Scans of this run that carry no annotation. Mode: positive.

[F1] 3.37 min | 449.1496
260.9929:209; 337.0244:597; 393.0870:999; 449.1466:236

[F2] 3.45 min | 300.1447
143.1552:71; 160.1220:67; 168.1111:62; 197.1095:63; 212.1605:59; 226.1516:58;
237.2054:156; 238.8492:72; 240.2591:63; 254.2520:132; 264.0843:341; 268.0951:134;
269.0939:73; 271.2764:59; 272.3091:116; 281.2446:55; 282.1775:588; 283.2099:999

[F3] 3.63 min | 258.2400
102.0704:999; 117.0132:70; 118.0260:100; 123.1656:85; 158.2084:202; 184.2265:174;
188.2225:82; 199.1126:56; 202.1147:900; 203.1009:45; 213.0011:50; 214.1719:58;
216.1667:104; 223.1260:89; 226.2087:189; 230.0620:95; 240.2549:311; 241.1428:941

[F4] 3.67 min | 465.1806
331.1534:38; 387.1845:637; 409.0843:440; 433.1691:999

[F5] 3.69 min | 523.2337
211.2096:36; 351.2160:37; 393.1906:35; 435.3102:45; 438.0805:39; 450.7118:30;
463.3402:236; 465.2158:999; 479.3136:38; 487.2758:37; 504.5437:39; 505.4114:278;
506.3602:111; 514.5827:53; 523.2412:637

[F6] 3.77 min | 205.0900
68.9850:31; 109.1015:44; 111.0556:65; 123.1059:64; 133.0370:42; 135.0878:105;
145.0352:260; 147.0241:137; 149.0237:999; 159.0889:71; 161.1717:207; 163.0876:328;
164.0688:78; 177.2221:231; 187.1273:687; 188.1019:34; 202.1249:43

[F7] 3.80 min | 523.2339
309.2247:32; 409.3958:33; 458.8343:43; 463.1707:154; 465.1943:999; 505.3420:111;
506.2221:58; 514.7609:94; 523.2323:373

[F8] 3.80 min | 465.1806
331.1165:42; 387.1779:636; 409.1623:327; 433.1505:999

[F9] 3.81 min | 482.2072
121.0646:400; 122.9976:207; 133.0862:999; 177.1126:368; 195.0411:504; 197.0585:339;
230.0940:862; 286.1570:316; 291.2354:238; 304.1822:253; 331.1287:291; 386.2088:721;
404.2217:321; 425.1109:814; 426.1142:421; 473.9595:308; 482.2051:479

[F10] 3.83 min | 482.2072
397.1035:43; 404.2862:32; 408.4976:41; 421.3354:58; 422.2369:58; 423.1659:48;
424.2747:49; 425.1438:75; 426.1855:40; 438.4511:32; 440.0230:145; 440.6739:39;
450.3083:35; 463.3725:70; 464.4697:262; 465.1924:999; 465.8211:33; 473.2030:38

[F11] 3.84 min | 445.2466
121.0646:90; 130.9354:81; 133.0859:138; 156.1406:85; 157.1432:90; 158.0868:83;
165.0914:194; 166.0944:97; 183.0645:93; 192.9026:87; 253.1964:239; 271.2059:999;
279.2871:81; 300.1450:133; 315.1786:107; 316.1828:207; 318.9623:82; 445.2453:691

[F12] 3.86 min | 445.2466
177.1746:41; 253.2142:40; 271.1601:292; 285.2558:42; 357.3024:35; 363.1521:45;
385.1628:121; 387.2206:80; 389.1488:32; 399.2891:82; 401.1139:38; 409.3222:55;
413.2734:39; 427.1418:618; 428.2348:999; 429.0449:234; 436.8642:36

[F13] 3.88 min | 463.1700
275.0084:194; 351.0397:206; 407.1025:999; 463.1686:655

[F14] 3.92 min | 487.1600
244.3082:135; 352.9106:101; 357.2175:86; 397.1241:106; 427.1587:160; 428.3561:79;
429.2163:111; 430.1215:79; 431.2264:480; 434.2876:80; 439.9823:999; 443.2322:88;
467.4644:87; 468.4393:127; 469.3126:756; 470.3333:212; 476.3212:83; 482.0586:570

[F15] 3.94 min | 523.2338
393.2664:36; 463.2318:199; 465.1803:999; 479.2885:37; 505.4134:79; 506.2683:124;
514.3148:59; 515.0298:170

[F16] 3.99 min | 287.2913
104.1108:84; 128.0994:121; 147.1098:999; 269.2466:72

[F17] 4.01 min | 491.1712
260.9929:81; 337.0244:171; 393.0870:999; 449.1497:498

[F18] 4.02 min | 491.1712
393.0746:193; 435.0790:262; 449.0772:999; 473.3004:33

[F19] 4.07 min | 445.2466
385.1022:41; 427.3255:398; 428.2663:999; 429.0411:110; 436.7728:39

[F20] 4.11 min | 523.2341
463.1911:86; 465.1272:999; 480.2016:33; 505.3638:85; 506.2101:57

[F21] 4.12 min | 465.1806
331.1214:43; 387.1664:623; 409.1232:367; 433.1217:999

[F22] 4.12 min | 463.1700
275.0085:143; 351.0399:218; 407.1027:999; 463.1662:334

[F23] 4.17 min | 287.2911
104.0433:108; 128.1576:114; 147.0729:999; 159.1220:32; 259.2894:37; 269.0979:94

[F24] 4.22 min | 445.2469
209.1779:82; 315.1891:57; 325.1821:62; 347.1607:82; 363.2034:103; 385.1371:245;
387.3082:122; 389.2460:60; 399.3249:80; 409.2364:95; 412.4866:58; 413.2921:112;
417.3405:80; 426.4119:116; 427.2624:808; 428.3921:999; 429.1734:410; 436.8929:77

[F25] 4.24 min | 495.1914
369.2112:145; 439.1108:999

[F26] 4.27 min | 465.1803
331.1138:41; 387.1855:619; 409.0829:568; 433.1306:999

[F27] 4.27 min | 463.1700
275.0085:132; 351.0398:209; 407.1025:999; 463.1654:281

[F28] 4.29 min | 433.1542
321.0317:179; 347.0576:38; 377.0499:999; 396.2689:34; 415.3139:36

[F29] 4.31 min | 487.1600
431.1974:210; 439.9459:999; 455.2154:211; 469.2472:348; 481.9795:440

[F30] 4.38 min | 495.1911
369.2249:141; 439.1285:999

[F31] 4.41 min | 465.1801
331.1185:48; 387.1677:653; 409.0839:248; 433.1027:999

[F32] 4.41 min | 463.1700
275.0085:111; 351.0399:221; 407.1027:999; 463.1657:229

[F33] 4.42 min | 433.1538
146.9942:31; 321.0282:250; 347.0647:58; 377.0741:999; 396.2939:54; 414.3105:47

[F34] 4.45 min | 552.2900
465.1024:999; 465.9179:43; 492.2566:57; 493.4808:32; 494.2361:37; 504.8659:30;
534.3320:116; 535.2625:81; 544.0421:64

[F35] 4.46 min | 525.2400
437.2255:44; 453.0176:171; 465.1298:169; 466.1875:437; 467.1400:251; 469.1794:469;
483.2293:70; 507.1279:104; 508.0610:37; 516.1873:999; 516.8841:265

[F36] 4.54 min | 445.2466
182.9771:138; 269.1083:123; 311.1501:121; 313.2368:168; 315.3044:122; 325.1622:262;
336.1666:209; 341.2865:175; 342.7276:136; 346.9991:157; 360.3267:149; 369.2893:203;
377.3081:158; 387.0202:212; 426.3492:127; 427.2945:999; 428.2765:424; 429.1260:220

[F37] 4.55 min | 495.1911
369.1431:150; 439.0757:999

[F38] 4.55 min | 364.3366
133.0843:42; 134.0906:58; 163.1171:216; 164.1233:661; 191.1120:57; 192.0962:68;
192.1182:79; 205.1055:504; 206.1116:999; 207.1177:226; 224.1447:597; 303.3097:243;
304.3160:635; 332.3113:38; 345.3212:39; 346.3286:41

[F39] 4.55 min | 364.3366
205.1174:58; 206.1455:87; 223.1870:44; 224.1310:954; 225.1351:57; 303.3112:117;
304.3403:255; 330.3305:44; 331.3660:435; 332.3381:999; 344.3050:35; 345.3900:199;
346.3634:170

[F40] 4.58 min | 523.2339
363.1445:33; 385.6751:48; 393.3347:36; 435.3530:46; 450.0416:34; 459.9657:32;
463.1359:158; 464.1460:44; 465.1352:999; 467.2236:56; 479.1014:51; 487.2806:59;
503.2692:32; 505.0559:241; 517.1016:92

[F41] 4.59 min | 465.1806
331.1378:38; 377.0888:31; 387.1674:680; 409.0933:307; 433.1037:999

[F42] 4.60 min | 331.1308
83.0741:91; 101.0602:52; 175.0173:694; 181.0316:68; 227.0136:90; 231.0628:409;
275.0554:999; 313.2408:64

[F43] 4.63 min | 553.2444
481.7036:60; 493.2099:76; 494.2490:45; 495.1959:999; 500.4931:37; 535.3852:114;
544.7632:210; 546.9454:36

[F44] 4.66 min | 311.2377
154.0833:114; 171.1206:158; 211.1606:999; 255.1757:83; 265.2648:32; 293.1303:213;
311.2418:229

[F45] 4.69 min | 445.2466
210.0360:140; 232.2730:98; 255.0199:242; 284.1426:170; 291.2458:388; 319.1516:104;
357.1874:269; 360.2558:228; 362.2355:178; 371.2872:124; 381.8309:112; 385.0162:165;
387.1518:599; 401.1735:328; 407.3187:107; 409.2229:600; 427.2860:999; 428.9720:500

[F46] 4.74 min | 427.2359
183.0436:85; 185.1044:409; 203.2126:128; 269.1653:504; 287.2377:121; 295.1520:97;
297.1780:157; 315.2865:707; 327.2581:104; 334.0871:105; 339.2321:112; 367.1924:252;
369.1497:170; 381.2771:104; 383.2679:86; 391.2476:86; 409.2256:999; 410.2375:435

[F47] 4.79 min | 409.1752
123.0810:101; 303.3521:74; 307.3157:73; 311.0506:55; 321.1815:133; 331.1978:113;
345.2499:56; 349.2146:293; 350.3407:66; 351.1475:157; 363.4083:104; 365.1614:131;
367.2781:99; 373.2708:125; 377.1579:238; 391.2676:874; 392.2083:155; 409.1713:999

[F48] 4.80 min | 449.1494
147.1173:49; 260.9930:329; 337.0246:576; 354.1920:62; 392.1480:30; 393.0873:999;
449.1499:418

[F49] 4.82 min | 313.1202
83.0755:598; 174.9716:267; 227.0192:108; 231.0366:43; 257.0237:999; 295.1907:97

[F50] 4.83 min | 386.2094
313.0172:37; 326.2755:43; 327.0720:36; 350.2929:68; 351.3909:37; 368.2590:210;
369.1367:999

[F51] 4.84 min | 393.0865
163.0157:54; 239.0471:37; 337.0244:999; 393.0870:914

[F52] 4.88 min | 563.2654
488.1598:200; 520.1400:41; 521.1244:283; 546.1193:999

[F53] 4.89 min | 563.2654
451.1427:80; 461.1067:31; 470.5493:52; 475.3477:35; 489.3895:44; 503.1844:95;
504.4331:46; 505.2539:90; 507.2252:411; 517.2791:34; 519.2969:58; 521.2725:96;
527.3923:73; 544.7899:137; 545.5272:295; 546.1841:999; 547.2167:80

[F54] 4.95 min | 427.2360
159.1266:108; 185.1850:541; 203.2189:223; 269.1889:487; 287.2181:147; 295.2635:124;
297.1696:205; 315.3259:999; 325.3757:104; 334.3535:260; 339.1523:181; 353.2405:134;
367.1317:306; 369.1543:169; 391.3256:178; 409.2368:893; 410.3697:579; 418.8902:197

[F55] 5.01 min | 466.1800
104.1070:487; 184.0737:999; 283.2268:31; 393.0871:172; 448.2831:134; 449.1491:30

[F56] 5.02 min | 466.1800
104.1181:79; 184.0733:169; 448.4268:709; 449.1803:999

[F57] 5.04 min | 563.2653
503.3180:72; 504.3969:61; 505.1959:39; 507.1822:999; 545.3835:65; 546.4115:45

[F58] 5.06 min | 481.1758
165.0316:72; 181.0265:74; 195.0423:427; 245.0945:60; 283.1100:34; 313.1208:100;
369.0509:123; 369.1835:123; 425.1137:999; 481.1760:346

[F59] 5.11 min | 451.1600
165.0315:151; 175.0158:66; 231.0788:72; 260.9931:131; 261.9967:67; 262.9973:53;
275.0687:47; 313.1206:46; 321.0296:71; 331.1313:999; 339.0403:115; 369.1838:79;
377.0925:407; 387.1943:446; 394.0903:61; 395.1023:707; 433.1548:429; 451.1625:310

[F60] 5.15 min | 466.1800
104.1070:511; 184.0735:999; 283.2271:36; 393.0871:95; 448.2829:128

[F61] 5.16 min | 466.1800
104.1120:142; 184.0646:279; 448.3260:999; 449.1812:444

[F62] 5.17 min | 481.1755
165.0314:77; 181.0264:68; 195.0422:430; 245.0943:49; 283.1099:33; 313.1208:101;
369.0507:112; 369.1833:111; 425.1136:999; 481.1761:359

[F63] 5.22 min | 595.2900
425.1144:116; 481.1760:999; 539.2289:389; 595.2932:37

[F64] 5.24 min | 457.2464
98.0962:46; 156.1385:999; 157.1422:136; 213.0082:434; 250.9838:104; 325.1623:46;
393.1813:31; 401.0357:37; 457.2513:73

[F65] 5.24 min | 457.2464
156.1115:999; 157.1521:125; 213.0137:244; 251.1110:212; 295.1527:84; 325.2425:81;
369.2403:110; 390.1288:102; 397.1881:343; 399.1373:205; 400.3102:139; 411.1993:115;
413.2156:244; 421.1296:98; 438.2935:108; 439.2453:860; 440.2561:286; 448.1464:228

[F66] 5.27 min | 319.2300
233.2341:32; 261.2087:579; 263.0387:999; 273.2321:49; 301.2291:364

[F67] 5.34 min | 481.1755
165.0315:66; 181.0265:125; 189.0317:54; 195.0423:374; 245.0944:129; 313.1208:87;
369.0507:122; 369.1832:94; 371.1896:42; 425.1136:999; 481.1753:297

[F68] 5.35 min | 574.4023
184.1434:54; 432.4342:55; 486.3444:55; 487.3456:49; 488.2877:50; 492.8407:57;
497.3786:68; 501.3535:61; 507.6947:205; 514.1296:86; 516.2671:112; 521.3472:88;
528.5828:49; 539.4062:223; 556.4646:599; 557.3829:999; 565.3455:179; 566.0117:53

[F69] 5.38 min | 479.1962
147.1172:33; 179.0472:49; 181.0265:364; 193.0627:32; 369.1835:999; 423.1343:42;
447.1708:195; 479.1957:86

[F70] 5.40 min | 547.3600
335.3298:48; 371.3270:63; 379.2133:125; 403.3623:52; 455.2136:57; 470.5529:58;
487.2281:911; 488.4212:148; 489.3286:115; 491.1487:67; 499.1775:90; 503.1216:144;
528.5687:97; 529.3764:999; 530.3706:799; 538.5766:187; 541.1450:113; 541.7908:132

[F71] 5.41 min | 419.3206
163.1165:60; 191.1271:135; 192.0976:140; 208.2495:123; 209.1090:999; 372.3306:69;
373.3297:96; 400.3405:172; 401.3070:276

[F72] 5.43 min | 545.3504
209.0381:602; 221.2193:235; 229.7991:504; 272.3299:730; 273.2366:999; 286.9309:263;
445.3294:323; 446.2448:724; 449.1991:272; 459.2316:904; 469.2865:593; 473.3533:257;
475.2629:252; 480.1970:234; 485.1448:210; 487.1293:488; 489.1114:239; 527.2736:256

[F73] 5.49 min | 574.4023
472.7546:109; 474.0760:112; 476.3139:95; 481.1471:242; 487.2750:142; 488.3846:79;
497.4330:192; 499.2956:103; 502.6549:134; 511.2217:86; 514.2194:113; 517.3129:101;
538.4341:94; 539.2202:337; 556.3176:478; 557.2897:999; 565.1588:763; 566.0287:599

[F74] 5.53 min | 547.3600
331.0896:49; 446.6926:87; 447.3488:54; 475.2829:66; 487.2957:999; 488.3553:187;
489.3741:89; 491.3615:66; 501.1752:48; 502.4532:54; 503.3907:78; 504.6583:79;
512.2921:58; 528.4242:97; 529.3865:697; 530.3763:609; 538.0929:261; 538.9987:93

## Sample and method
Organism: Homo sapiens
Acquired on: LTQ Velos ETD
Method: LC-MS/MS lipidomics, positive mode
Material: cerebrospinal fluid
Clinical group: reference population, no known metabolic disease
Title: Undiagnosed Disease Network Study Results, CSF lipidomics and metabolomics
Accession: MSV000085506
